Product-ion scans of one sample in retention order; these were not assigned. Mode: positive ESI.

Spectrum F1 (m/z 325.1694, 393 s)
m/z | Intensität [%]
98.982 | 36
110.981 | 20
136.997 | 13
138.976 | 57
155.008 | 5
156.986 | 100
213.047 | 6
215.018 | 4

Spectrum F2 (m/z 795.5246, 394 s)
m/z | Intensität [%]
117.088 | 1
143.070 | 1
227.124 | 1
337.095 | 1
479.290 | 1
793.415 | 1
793.494 | 1
795.524 | 100

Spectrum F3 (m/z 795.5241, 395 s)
m/z | Intensität [%]
89.058 | 1
105.031 | 1
117.087 | 1
118.091 | 1
163.072 | 2
227.120 | 1
231.138 | 1
261.029 | 1
362.120 | 1
365.128 | 3
366.129 | 1
419.102 | 1
451.158 | 1
451.196 | 1
451.248 | 1
451.290 | 1
453.265 | 1
455.150 | 1
792.448 | 1
792.955 | 1
793.395 | 1
793.448 | 1
795.522 | 100

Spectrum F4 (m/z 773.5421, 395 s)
m/z | Intensität [%]
99.076 | 6
105.030 | 13
115.072 | 8
117.088 | 32
163.072 | 49
175.095 | 5
175.128 | 22
227.123 | 5
233.169 | 9
362.118 | 19
365.127 | 43
366.126 | 8
399.094 | 6
427.094 | 95
428.098 | 100
429.098 | 27
430.103 | 6
431.084 | 11
433.036 | 31
434.041 | 12
435.037 | 12
435.073 | 7
435.159 | 6
445.104 | 14
446.105 | 10
770.441 | 8
770.932 | 7
771.456 | 11

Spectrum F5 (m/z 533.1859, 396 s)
m/z | Intensität [%]
105.030 | 97
106.033 | 8
163.071 | 72
164.074 | 8
178.997 | 4
197.007 | 8
215.017 | 13
359.070 | 6
362.118 | 76
363.121 | 10
399.100 | 10
503.124 | 100
504.127 | 31
505.129 | 6
521.133 | 14
522.135 | 5

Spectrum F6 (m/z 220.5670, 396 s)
m/z | Intensität [%]
77.035 | 11
81.031 | 5
95.047 | 32
105.031 | 100
106.034 | 8
132.970 | 6
150.980 | 62
151.984 | 7
160.987 | 12
168.991 | 35
178.998 | 27
179.999 | 4
197.007 | 62
198.008 | 5
209.019 | 7
212.979 | 6
215.016 | 96
216.020 | 11

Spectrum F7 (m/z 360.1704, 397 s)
m/z | Intensität [%]
105.030 | 100
106.034 | 7
163.071 | 93
164.075 | 8
197.007 | 7
215.016 | 14

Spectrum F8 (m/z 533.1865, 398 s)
m/z | Intensität [%]
105.030 | 100
106.034 | 6
163.071 | 67
164.075 | 8
178.997 | 6
197.007 | 11
215.018 | 13
359.069 | 6
362.118 | 48
363.122 | 6
399.102 | 9
503.124 | 79
504.127 | 28
505.133 | 5
521.133 | 14
522.139 | 5
531.343 | 12

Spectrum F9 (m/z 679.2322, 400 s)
m/z | Intensität [%]
337.095 | 100
338.098 | 22
365.126 | 73
366.129 | 18
676.383 | 14
676.886 | 12
677.392 | 5

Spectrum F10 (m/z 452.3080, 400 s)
m/z | Intensität [%]
89.057 | 23
101.093 | 9
107.067 | 8
111.041 | 11
145.118 | 31
155.066 | 100
156.070 | 11
157.082 | 25
163.128 | 42
173.077 | 17
217.101 | 20
255.152 | 12
261.126 | 6
317.187 | 25
318.192 | 5

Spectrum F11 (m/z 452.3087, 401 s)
m/z | Intensität [%]
89.057 | 18
101.093 | 10
105.030 | 6
107.066 | 6
111.041 | 13
145.119 | 24
155.066 | 100
156.069 | 7
157.081 | 19
163.128 | 34
173.076 | 15
217.101 | 15
255.153 | 11
261.126 | 8
295.065 | 6
317.187 | 19

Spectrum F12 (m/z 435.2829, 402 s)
m/z | Intensität [%]
89.057 | 19
101.093 | 6
107.067 | 7
111.041 | 13
145.118 | 8
155.066 | 100
156.070 | 7
157.081 | 18
163.128 | 16
173.076 | 12
217.102 | 7
261.127 | 6
317.187 | 7

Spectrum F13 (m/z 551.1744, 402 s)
m/z | Intensität [%]
105.030 | 11
149.056 | 100
150.059 | 11
193.080 | 6

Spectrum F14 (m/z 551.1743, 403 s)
m/z | Intensität [%]
105.030 | 13
149.055 | 100
150.059 | 12
163.071 | 4
193.081 | 7

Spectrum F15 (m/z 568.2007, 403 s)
m/z | Intensität [%]
105.031 | 9
149.055 | 100
150.059 | 11
193.081 | 10

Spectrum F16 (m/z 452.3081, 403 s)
m/z | Intensität [%]
81.067 | 9
89.056 | 12
105.030 | 61
106.035 | 10
111.044 | 19
123.112 | 10
145.119 | 34
149.055 | 18
155.066 | 100
156.072 | 15
157.082 | 30
163.069 | 27
163.128 | 37
173.079 | 9
178.995 | 10
215.018 | 22
217.100 | 23
255.149 | 14
285.077 | 10
295.066 | 10
317.188 | 17
331.141 | 68
332.140 | 11
449.278 | 14
450.277 | 16

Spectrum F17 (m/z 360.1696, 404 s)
m/z | Intensität [%]
105.030 | 92
106.033 | 7
163.071 | 100
164.074 | 10
197.006 | 5
215.016 | 10

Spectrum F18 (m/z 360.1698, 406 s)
m/z | Intensität [%]
105.030 | 92
106.033 | 7
163.071 | 100
164.074 | 11
197.007 | 5
215.016 | 7

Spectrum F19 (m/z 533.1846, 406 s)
m/z | Intensität [%]
105.030 | 86
106.033 | 7
149.055 | 7
163.071 | 100
164.074 | 11
178.996 | 4
197.006 | 8
215.017 | 14
240.084 | 4
301.101 | 27
359.070 | 4
362.117 | 66
363.120 | 9
381.089 | 13
399.099 | 52
400.103 | 12
503.122 | 71
504.126 | 23
505.126 | 4
521.132 | 31
522.135 | 10

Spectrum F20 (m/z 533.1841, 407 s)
m/z | Intensität [%]
105.030 | 90
106.033 | 8
149.055 | 11
163.071 | 100
164.074 | 12
197.006 | 9
215.016 | 15
240.084 | 4
301.100 | 26
319.039 | 4
362.117 | 61
363.120 | 8
381.090 | 13
399.099 | 51
400.102 | 13
503.122 | 72
504.126 | 22
505.127 | 5
521.132 | 25
522.135 | 8

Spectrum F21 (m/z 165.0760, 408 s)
m/z | Intensität [%]
77.036 | 23
95.046 | 34
105.031 | 100
106.034 | 13

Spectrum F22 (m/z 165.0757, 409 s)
m/z | Intensität [%]
77.036 | 22
95.046 | 35
96.049 | 4
105.031 | 100
106.034 | 14

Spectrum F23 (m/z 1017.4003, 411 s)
m/z | Intensität [%]
163.072 | 6
365.123 | 6
553.232 | 4
675.264 | 100
676.266 | 38
677.271 | 11
679.329 | 11
693.275 | 7
693.303 | 8
707.267 | 15
708.271 | 4
723.242 | 13
1013.573 | 13
1014.081 | 18
1014.576 | 14
1015.078 | 10
1015.579 | 4

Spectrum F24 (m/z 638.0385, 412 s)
m/z | Intensität [%]
80.051 | 10
89.056 | 60
102.065 | 14
121.060 | 30
131.066 | 10
133.082 | 100
144.072 | 36
146.090 | 18
147.076 | 11
165.085 | 18
166.086 | 24
177.106 | 63
188.098 | 17
210.110 | 20
221.131 | 17
247.197 | 60
248.200 | 11
291.223 | 35
337.193 | 43
338.196 | 9
355.204 | 23
363.165 | 17
365.122 | 30
407.189 | 35
451.216 | 36
495.240 | 20
539.265 | 11
635.409 | 11

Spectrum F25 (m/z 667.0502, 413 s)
m/z | Intensität [%]
87.041 | 11
89.057 | 56
102.063 | 11
121.061 | 26
124.076 | 14
131.065 | 12
133.081 | 100
144.071 | 46
146.088 | 11
147.074 | 16
165.084 | 12
166.085 | 31
175.089 | 10
177.106 | 60
188.096 | 21
221.131 | 17
232.124 | 11
247.197 | 46
248.200 | 11
291.221 | 34
307.251 | 11
363.165 | 11
365.123 | 28
366.128 | 17
371.149 | 14
407.187 | 25
451.214 | 35
495.235 | 23

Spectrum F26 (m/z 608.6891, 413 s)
m/z | Intensität [%]
85.098 | 12
89.056 | 54
102.064 | 13
121.060 | 31
124.077 | 21
133.081 | 100
144.072 | 27
146.090 | 13
147.076 | 17
155.094 | 9
165.086 | 14
166.085 | 21
177.106 | 53
188.097 | 11
221.131 | 13
247.197 | 41
248.202 | 12
267.150 | 13
291.222 | 33
363.165 | 11
365.121 | 14
407.188 | 33
408.195 | 9
451.211 | 34
495.237 | 26
605.401 | 28
606.403 | 18

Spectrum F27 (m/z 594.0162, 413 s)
m/z | Intensität [%]
80.051 | 11
89.056 | 56
102.064 | 24
121.059 | 41
124.076 | 25
133.080 | 100
144.072 | 32
146.090 | 13
147.076 | 19
165.085 | 19
166.085 | 24
177.106 | 50
188.097 | 18
210.110 | 12
221.130 | 16
247.197 | 55
291.222 | 31
292.225 | 9
363.165 | 12
393.196 | 10
407.189 | 30
451.214 | 35
452.219 | 13
495.239 | 20
591.387 | 12

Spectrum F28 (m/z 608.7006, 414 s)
m/z | Intensität [%]
73.027 | 9
80.053 | 9
85.100 | 12
87.042 | 8
89.058 | 60
102.065 | 18
121.063 | 32
124.079 | 17
133.084 | 100
144.074 | 33
146.091 | 11
147.077 | 14
165.088 | 15
166.088 | 31
177.110 | 56
188.101 | 10
221.135 | 14
247.201 | 49
248.205 | 8
291.227 | 28
363.173 | 12
407.195 | 26
451.223 | 32
452.226 | 9
495.248 | 22
539.273 | 9
605.413 | 29
606.416 | 18

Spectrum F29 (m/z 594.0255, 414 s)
m/z | Intensität [%]
85.099 | 13
89.058 | 74
102.065 | 17
121.063 | 44
124.079 | 26
133.083 | 100
144.075 | 40
146.091 | 13
147.078 | 17
149.093 | 10
165.088 | 21
166.088 | 25
177.109 | 53
188.101 | 12
210.115 | 12
221.133 | 17
247.201 | 52
248.206 | 10
291.226 | 35
363.173 | 16
407.197 | 29
451.222 | 35
452.227 | 11
495.247 | 23
539.275 | 11

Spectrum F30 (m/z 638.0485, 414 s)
m/z | Intensität [%]
85.099 | 10
87.042 | 13
89.058 | 59
102.065 | 10
121.063 | 29
124.079 | 14
133.084 | 100
144.074 | 36
147.077 | 19
165.087 | 16
166.087 | 26
177.109 | 54
188.101 | 12
210.113 | 9
221.135 | 11
247.201 | 56
248.205 | 11
291.226 | 29
319.188 | 11
337.199 | 69
338.204 | 19
355.210 | 30
356.210 | 11
363.172 | 9
407.197 | 27
451.221 | 26
495.245 | 22
636.359 | 15

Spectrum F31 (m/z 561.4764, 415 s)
m/z | Intensität [%]
73.026 | 11
85.099 | 9
87.042 | 11
89.058 | 63
93.068 | 8
102.066 | 21
121.062 | 56
124.079 | 20
133.083 | 89
144.075 | 17
147.078 | 16
149.093 | 8
165.088 | 16
166.088 | 10
177.109 | 40
247.201 | 47
248.206 | 9
291.227 | 23
307.258 | 9
321.272 | 9
363.171 | 8
407.198 | 25
433.394 | 8
451.221 | 24
495.247 | 20
539.270 | 8
543.466 | 13
561.478 | 100

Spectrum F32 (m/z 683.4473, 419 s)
m/z | Intensität [%]
85.104 | 11
87.047 | 10
89.062 | 54
102.071 | 16
121.069 | 34
124.084 | 18
133.090 | 100
144.082 | 21
146.099 | 10
147.085 | 18
155.104 | 11
165.096 | 24
166.097 | 21
177.118 | 49
188.110 | 9
210.125 | 8
221.146 | 12
247.214 | 61
248.217 | 14
291.241 | 43
292.244 | 9
407.216 | 19
451.244 | 21
495.273 | 13
680.422 | 81
680.924 | 58
681.428 | 31
681.928 | 10

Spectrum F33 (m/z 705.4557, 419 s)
m/z | Intensität [%]
85.104 | 11
87.047 | 12
89.062 | 49
102.071 | 12
121.069 | 32
124.085 | 16
133.090 | 100
144.082 | 30
147.085 | 17
149.100 | 11
155.104 | 13
165.097 | 19
166.096 | 25
177.118 | 54
188.110 | 13
221.145 | 16
247.214 | 70
248.218 | 13
291.242 | 48
292.245 | 10
365.148 | 21
407.217 | 24
451.244 | 28
495.271 | 18
702.436 | 87
702.938 | 68
703.442 | 31
703.943 | 11

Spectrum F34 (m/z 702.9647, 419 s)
m/z | Intensität [%]
85.104 | 10
87.047 | 11
89.062 | 53
102.071 | 12
121.068 | 25
124.085 | 14
131.075 | 10
133.090 | 100
144.082 | 23
146.099 | 8
147.085 | 16
149.101 | 11
155.105 | 9
165.097 | 19
166.096 | 26
177.118 | 49
188.109 | 12
210.124 | 7
221.147 | 14
247.214 | 61
248.217 | 11
291.242 | 46
292.245 | 9
363.189 | 9
365.148 | 7
407.217 | 18
451.246 | 24
495.270 | 15

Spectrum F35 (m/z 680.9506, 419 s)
m/z | Intensität [%]
85.104 | 11
87.047 | 11
89.062 | 57
102.071 | 11
121.068 | 30
124.085 | 13
131.075 | 10
133.090 | 100
144.082 | 30
146.099 | 7
147.085 | 16
149.100 | 10
155.105 | 7
165.097 | 21
166.096 | 22
177.118 | 47
188.110 | 13
221.146 | 15
247.214 | 71
248.217 | 15
291.242 | 48
292.245 | 11
363.189 | 8
365.149 | 17
407.217 | 19
451.243 | 22
452.249 | 7
495.271 | 16

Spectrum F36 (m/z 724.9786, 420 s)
m/z | Intensität [%]
85.103 | 9
87.046 | 12
89.062 | 57
102.071 | 13
121.068 | 22
124.085 | 15
131.075 | 11
133.090 | 100
144.082 | 22
146.099 | 9
147.086 | 16
149.100 | 14
165.097 | 20
166.096 | 22
175.103 | 11
177.118 | 55
188.108 | 13
210.123 | 9
221.146 | 13
242.293 | 10
247.214 | 66
248.217 | 10
291.242 | 49
292.244 | 10
365.147 | 8
407.218 | 20
451.244 | 25
495.271 | 17

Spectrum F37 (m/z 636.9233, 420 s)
m/z | Intensität [%]
85.103 | 9
87.047 | 8
89.062 | 51
102.071 | 11
121.069 | 38
124.085 | 15
133.090 | 100
144.083 | 23
147.085 | 18
149.100 | 9
155.105 | 8
165.097 | 21
166.096 | 20
175.103 | 7
177.118 | 49
188.110 | 13
209.124 | 7
221.146 | 14
247.214 | 72
248.218 | 11
291.242 | 45
292.246 | 9
363.191 | 11
407.217 | 22
451.245 | 27
452.247 | 7
495.272 | 18
539.300 | 7

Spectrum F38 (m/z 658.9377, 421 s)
m/z | Intensität [%]
85.104 | 12
87.047 | 9
89.062 | 50
102.071 | 12
121.068 | 34
124.084 | 10
133.090 | 100
134.094 | 7
144.082 | 27
147.085 | 15
149.101 | 14
155.104 | 8
163.117 | 10
165.096 | 18
166.097 | 23
175.104 | 9
177.118 | 53
188.110 | 15
210.125 | 8
221.146 | 12
247.214 | 59
248.217 | 14
291.243 | 47
292.244 | 9
363.189 | 7
407.216 | 19
451.246 | 23
495.271 | 17

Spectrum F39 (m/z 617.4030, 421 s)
m/z | Intensität [%]
85.104 | 8
87.047 | 6
89.062 | 35
102.071 | 8
121.069 | 27
124.085 | 10
133.090 | 60
144.082 | 17
147.086 | 15
149.101 | 6
165.097 | 14
166.096 | 14
177.118 | 30
188.109 | 6
221.145 | 8
247.214 | 41
248.218 | 9
291.242 | 22
363.191 | 7
407.217 | 16
451.246 | 21
495.272 | 13
539.302 | 5
540.022 | 12
614.381 | 100
614.884 | 63
615.383 | 32
615.885 | 12

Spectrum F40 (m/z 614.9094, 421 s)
m/z | Intensität [%]
71.088 | 8
85.104 | 18
87.047 | 12
89.063 | 63
102.070 | 15
121.069 | 43
124.086 | 12
133.090 | 100
144.082 | 32
147.085 | 19
149.101 | 14
163.117 | 8
165.096 | 25
166.096 | 22
177.119 | 55
188.110 | 14
221.146 | 17
247.214 | 81
248.218 | 13
291.242 | 45
292.245 | 12
363.190 | 11
407.218 | 30
451.243 | 28
452.249 | 8
495.272 | 23
539.300 | 9

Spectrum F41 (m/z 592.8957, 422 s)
m/z | Intensität [%]
71.088 | 10
85.103 | 15
89.062 | 63
102.070 | 9
121.068 | 45
124.085 | 13
133.090 | 100
135.084 | 8
144.082 | 26
147.085 | 18
149.100 | 13
155.105 | 8
163.116 | 7
165.096 | 19
166.096 | 18
177.118 | 46
188.110 | 9
209.124 | 8
221.146 | 11
247.214 | 67
248.216 | 11
291.242 | 39
292.245 | 8
363.190 | 11
407.216 | 23
451.245 | 27
452.246 | 8
495.271 | 20

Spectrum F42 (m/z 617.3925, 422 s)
m/z | Intensität [%]
85.104 | 1
89.063 | 7
121.069 | 5
124.084 | 1
133.090 | 11
144.082 | 4
147.084 | 3
149.100 | 2
165.096 | 2
166.096 | 3
177.118 | 6
188.110 | 1
221.146 | 2
247.214 | 7
291.241 | 5
292.245 | 1
319.235 | 6
407.217 | 3
451.244 | 4
478.003 | 2
495.273 | 2
540.022 | 5
558.033 | 2
614.380 | 16
614.882 | 11
615.384 | 6
615.883 | 2
617.389 | 100

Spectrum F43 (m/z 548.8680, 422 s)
m/z | Intensität [%]
85.104 | 19
87.046 | 10
89.062 | 65
102.069 | 12
121.068 | 62
124.084 | 13
133.090 | 100
144.082 | 20
147.085 | 24
149.064 | 26
149.102 | 9
150.068 | 12
163.081 | 22
165.096 | 24
166.095 | 15
177.118 | 45
221.146 | 13
247.214 | 82
248.218 | 14
291.241 | 36
363.189 | 13
407.216 | 29
451.243 | 30
495.271 | 26

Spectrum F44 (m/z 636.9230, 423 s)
m/z | Intensität [%]
89.062 | 49
102.071 | 11
121.069 | 40
124.085 | 10
133.090 | 100
135.086 | 8
144.082 | 27
146.098 | 10
147.084 | 21
149.099 | 19
155.105 | 8
165.096 | 19
166.095 | 20
177.118 | 45
188.109 | 13
221.145 | 12
247.213 | 53
248.215 | 10
291.241 | 38
337.116 | 34
338.118 | 14
363.189 | 10
407.216 | 22
451.244 | 26
495.271 | 16
539.304 | 8
633.434 | 13
634.443 | 11

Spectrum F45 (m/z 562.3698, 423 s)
m/z | Intensität [%]
85.103 | 14
89.062 | 58
105.036 | 28
121.069 | 57
133.090 | 78
135.084 | 14
144.082 | 15
147.085 | 28
149.065 | 100
149.100 | 23
163.081 | 89
165.096 | 18
177.118 | 47
189.119 | 24
227.136 | 36
247.213 | 67
248.219 | 18
291.239 | 35
347.121 | 23
363.187 | 14
365.169 | 15
371.253 | 18
407.216 | 40
445.198 | 27
451.242 | 39
495.274 | 30
537.314 | 20
539.298 | 14

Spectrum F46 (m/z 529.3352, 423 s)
m/z | Intensität [%]
71.088 | 2
85.104 | 2
89.062 | 8
121.069 | 9
133.091 | 9
135.085 | 2
144.082 | 2
147.085 | 3
149.100 | 2
165.097 | 2
166.096 | 2
177.118 | 4
233.083 | 2
247.213 | 7
248.216 | 2
291.241 | 3
363.192 | 1
407.218 | 3
451.243 | 5
452.251 | 1
495.272 | 2
504.308 | 1
525.306 | 1
526.325 | 18
526.827 | 14
527.329 | 7
527.831 | 2
529.334 | 100

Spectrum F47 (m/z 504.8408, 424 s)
m/z | Intensität [%]
71.088 | 16
85.103 | 26
87.047 | 14
89.063 | 69
91.058 | 14
121.069 | 100
133.091 | 81
135.085 | 19
144.082 | 16
147.085 | 35
149.101 | 17
165.096 | 26
177.118 | 42
247.214 | 77
248.217 | 15
251.091 | 20
277.104 | 14
291.240 | 30
363.188 | 16
407.216 | 30
451.247 | 33
452.247 | 15
482.301 | 16
495.273 | 22
502.360 | 22

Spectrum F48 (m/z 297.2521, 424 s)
m/z | Intensität [%]
67.058 | 6
79.057 | 6
81.072 | 24
83.089 | 4
93.073 | 9
95.089 | 43
99.047 | 4
105.037 | 7
105.075 | 4
107.088 | 6
109.105 | 14
113.062 | 4
121.103 | 9
135.123 | 5
139.117 | 7
141.132 | 7
151.153 | 6
155.149 | 8
169.128 | 34
169.165 | 22
170.170 | 5
183.144 | 100
184.148 | 13
197.019 | 6
215.030 | 8
251.245 | 20
252.245 | 4

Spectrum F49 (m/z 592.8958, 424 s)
m/z | Intensität [%]
85.104 | 11
87.046 | 9
89.062 | 63
102.070 | 17
121.068 | 54
124.085 | 11
133.090 | 100
134.092 | 8
135.085 | 17
144.082 | 27
147.086 | 27
149.101 | 22
165.096 | 23
166.096 | 22
177.118 | 56
183.144 | 8
188.109 | 9
209.123 | 9
221.144 | 15
247.214 | 63
248.217 | 13
291.242 | 44
363.189 | 8
407.218 | 25
451.245 | 28
495.272 | 14
589.410 | 11
590.410 | 14

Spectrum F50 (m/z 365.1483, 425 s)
m/z | Intensität [%]
105.038 | 7
197.020 | 5
215.028 | 8
243.107 | 11
365.148 | 100

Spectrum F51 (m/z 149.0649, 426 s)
m/z | Intensität [%]
77.041 | 15
95.052 | 23
105.038 | 100
106.045 | 8
149.065 | 24

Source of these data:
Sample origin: Homo sapiens
MS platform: maXis
Preparation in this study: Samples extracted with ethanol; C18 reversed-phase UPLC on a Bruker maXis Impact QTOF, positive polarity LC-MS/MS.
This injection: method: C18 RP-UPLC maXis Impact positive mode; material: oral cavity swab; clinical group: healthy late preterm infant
